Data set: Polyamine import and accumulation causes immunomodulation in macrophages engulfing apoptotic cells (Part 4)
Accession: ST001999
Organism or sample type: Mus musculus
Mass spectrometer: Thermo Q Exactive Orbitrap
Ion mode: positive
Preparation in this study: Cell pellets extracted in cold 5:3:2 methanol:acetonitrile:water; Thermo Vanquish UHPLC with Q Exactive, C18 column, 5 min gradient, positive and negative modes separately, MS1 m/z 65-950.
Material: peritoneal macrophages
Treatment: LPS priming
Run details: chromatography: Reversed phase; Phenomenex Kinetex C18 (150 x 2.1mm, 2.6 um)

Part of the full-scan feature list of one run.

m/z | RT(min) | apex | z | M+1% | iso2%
113.108 | 3.78 | 7.4e5 | - | - | -
139.123 | 3.78 | 6.6e5 | - | - | -
177.113 | 3.78 | 6.5e5 | - | - | -
154.097 | 3.78 | 6.4e5 | - | - | -
88.113 | 3.78 | 5.7e5 | - | - | -
191.129 | 3.78 | 5.6e5 | - | - | -
178.122 | 3.78 | 5.1e5 | - | - | -
143.118 | 3.78 | 5.1e5 | - | - | -
178.134 | 3.78 | 4.7e5 | - | - | -
135.091 | 3.78 | 4.6e5 | - | - | -
151.086 | 3.78 | 4.4e5 | - | - | -
147.091 | 3.78 | 4.2e5 | - | - | -
156.113 | 3.78 | 4.0e5 | - | - | -
179.129 | 3.78 | 4.0e5 | - | - | -
152.081 | 3.78 | 3.6e5 | - | - | -
327.180 | 3.78 | 3.3e5 | - | - | -
248.163 | 3.78 | 3.2e5 | - | - | -
190.133 | 3.78 | 3.0e5 | - | - | -
155.081 | 3.78 | 2.9e5 | - | - | -
179.117 | 3.78 | 2.9e5 | - | - | -
149.107 | 3.79 | 8.2e5 | - | - | -
99.012 | 3.79 | 6.8e5 | - | - | -
151.123 | 3.79 | 5.3e5 | - | - | -
130.159 | 3.79 | 3.8e5 | - | - | -
70.992 | 3.79 | 1.2e6 | - | - | -
92.007 | 3.79 | 1.0e6 | - | - | -
125.972 | 3.79 | 1.0e6 | - | - | -
165.990 | 3.79 | 9.9e5 | - | - | -
230.139 | 3.79 | 9.7e5 | - | - | -
291.889 | 3.79 | 9.3e5 | - | - | -
130.035 | 3.79 | 8.5e5 | - | - | -
411.819 | 3.79 | 8.4e5 | - | - | -
99.969 | 3.79 | 8.0e5 | - | - | -
145.980 | 3.79 | 7.9e5 | - | - | -
232.004 | 3.79 | 7.5e5 | - | - | -
105.954 | 3.79 | 7.3e5 | - | - | -
400.763 | 3.79 | 6.8e5 | - | - | -
317.924 | 3.79 | 6.8e5 | - | - | -
190.489 | 3.79 | 6.4e5 | - | - | -
184.010 | 3.79 | 6.4e5 | - | - | -
